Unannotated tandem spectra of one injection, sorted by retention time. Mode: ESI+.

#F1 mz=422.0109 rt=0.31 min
strong (>30%): 248.858 249.947 403.217 403.919
medium (5-30%): 217.080 232.906 302.273 336.049 348.725 362.858 385.363 386.272 387.047 390.175

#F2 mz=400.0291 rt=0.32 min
strong (>30%): 382.858
medium (5-30%): 184.135 227.751 381.265 382.228
weak (<5%): 210.936 255.101 299.089 350.874 364.403 365.069 368.161

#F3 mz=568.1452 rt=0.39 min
strong (>30%): 549.430 550.478
medium (5-30%): 209.136 373.946 379.320 406.230 410.949 447.413 476.681 485.426 487.195 523.322 533.138 551.407

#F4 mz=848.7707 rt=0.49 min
strong (>30%): 551.444 575.434
medium (5-30%): 549.436 577.409 831.631
weak (<5%): 263.317 548.797 550.325 550.863 574.478 576.537 603.550 813.595 831.117

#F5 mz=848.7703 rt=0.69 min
strong (>30%): 551.404 575.445
medium (5-30%): 549.463 577.440 603.514 831.308 831.863
weak (<5%): 263.202 576.500 830.494

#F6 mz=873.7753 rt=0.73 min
strong (>30%): 600.541 856.613
medium (5-30%): 574.453 575.557 576.422 599.633 602.554
weak (<5%): 246.000 264.314 492.405 578.239 839.000 857.273

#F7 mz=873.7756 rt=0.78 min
strong (>30%): 576.660 856.611
medium (5-30%): 573.384 575.432 600.571 601.704
weak (<5%): 536.599 574.636 578.188 599.592 602.404 859.597 866.417

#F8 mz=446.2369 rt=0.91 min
strong (>30%): 429.345 429.957
medium (5-30%): 341.975 387.122 428.445
weak (<5%): 305.369 402.997 411.283

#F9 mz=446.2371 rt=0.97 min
strong (>30%): 429.329 429.971
medium (5-30%): 387.022 428.083
weak (<5%): 341.983 411.323

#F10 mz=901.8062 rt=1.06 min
strong (>30%): 601.373 602.397 604.477 884.648
medium (5-30%): 603.650 745.586 866.923
weak (<5%): 597.601 599.866 605.140 626.508 704.587 772.777 800.598

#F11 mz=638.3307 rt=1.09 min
strong (>30%): 341.292 365.278 603.362 620.971
medium (5-30%): 313.237 332.954 339.176 367.260 404.131 505.404 596.474 602.557 620.250 621.537

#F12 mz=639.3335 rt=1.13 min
strong (>30%): 339.294 341.188 365.317 603.472 621.388
medium (5-30%): 263.314 342.266 429.461 492.458 538.724 575.603 604.592
weak (<5%): 463.401 487.140

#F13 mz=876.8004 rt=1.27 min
strong (>30%): 577.439 603.427
medium (5-30%): 576.409 578.443 579.592 602.492 859.408 859.950
weak (<5%): 320.279 575.260 601.622 605.252 841.712

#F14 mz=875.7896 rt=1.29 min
strong (>30%): 576.343 578.485 601.431 602.565 858.630
medium (5-30%): 575.475 577.485 840.791
weak (<5%): 339.138 555.686 604.322 606.599 675.498 774.510

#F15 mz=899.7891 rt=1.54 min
strong (>30%): 602.548 882.602
medium (5-30%): 599.440 600.212 601.648 882.008
weak (<5%): 526.636 603.273 604.544 660.951 842.677 864.740

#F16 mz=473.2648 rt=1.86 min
strong (>30%): 427.128 455.382
medium (5-30%): 326.217 332.143 344.140 415.042 428.048
weak (<5%): 341.091 370.455 438.000 445.273

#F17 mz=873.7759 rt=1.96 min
strong (>30%): 600.520 856.666
medium (5-30%): 576.441 602.313 838.382
weak (<5%): 465.323 573.418 574.412 575.324 599.501 601.364 604.818 838.959

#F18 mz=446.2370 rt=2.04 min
strong (>30%): 430.034
medium (5-30%): 342.057 387.071 401.119 429.084
weak (<5%): 164.955 328.687 341.101 383.169 400.458 410.448 411.041 415.131 428.501

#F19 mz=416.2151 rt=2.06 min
strong (>30%): 119.111 120.121
medium (5-30%): 127.023 133.071 278.008 295.059 296.030
weak (<5%): 117.118 128.099 134.085 247.066 276.952 280.061 398.097

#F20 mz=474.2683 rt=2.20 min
strong (>30%): 415.146 439.302
medium (5-30%): 413.276 414.217 428.914 431.074 456.125 457.353
weak (<5%): 119.140 280.779 290.764 312.310 386.871 427.405

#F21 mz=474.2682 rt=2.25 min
strong (>30%): 415.112 429.226 439.423
medium (5-30%): 290.175 310.319 369.260 413.368 431.168 438.283 438.867 456.352 457.184
weak (<5%): 421.000 430.455

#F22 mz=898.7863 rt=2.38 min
strong (>30%): 601.501 881.564
medium (5-30%): 599.486 863.870
weak (<5%): 449.218 577.421 585.315 597.267 600.644 603.625 616.682 769.351 772.497 797.491

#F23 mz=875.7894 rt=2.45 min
strong (>30%): 576.425 578.553 601.473 602.422 858.691
medium (5-30%): 575.410 577.442 604.459 840.659
weak (<5%): 263.319 366.415 505.135 734.505 760.672

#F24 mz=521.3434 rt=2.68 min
strong (>30%): 184.069 503.279
medium (5-30%): 185.033 502.315
weak (<5%): 124.991

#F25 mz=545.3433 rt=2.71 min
strong (>30%): 184.070 526.281 527.265
medium (5-30%): 185.045
weak (<5%): 125.083

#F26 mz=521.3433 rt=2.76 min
strong (>30%): 184.079 503.305
medium (5-30%): 185.056 502.315
weak (<5%): 125.035

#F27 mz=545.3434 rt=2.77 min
strong (>30%): 184.119 526.288
medium (5-30%): 185.056 527.273
weak (<5%): 525.778

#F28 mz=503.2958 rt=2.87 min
strong (>30%): 362.210
medium (5-30%): 361.232 485.121
weak (<5%): 270.321

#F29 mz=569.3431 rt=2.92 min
strong (>30%): 184.077 550.302 551.297
medium (5-30%): 185.055
weak (<5%): 509.161

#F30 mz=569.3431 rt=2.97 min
strong (>30%): 184.085 550.257 551.230
medium (5-30%): 185.056
weak (<5%): 509.199

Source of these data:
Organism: Mus musculus
Mass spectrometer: LTQ-FT Thermo Scientific
Study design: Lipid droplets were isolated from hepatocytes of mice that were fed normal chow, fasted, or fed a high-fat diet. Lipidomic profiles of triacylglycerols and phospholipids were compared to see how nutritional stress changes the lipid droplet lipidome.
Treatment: fed high-fat diet
Material: hepatocyte lipid droplets
Method: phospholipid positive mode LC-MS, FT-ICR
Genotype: wild type
Title: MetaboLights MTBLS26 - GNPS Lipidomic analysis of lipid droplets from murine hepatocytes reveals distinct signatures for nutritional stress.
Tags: murine
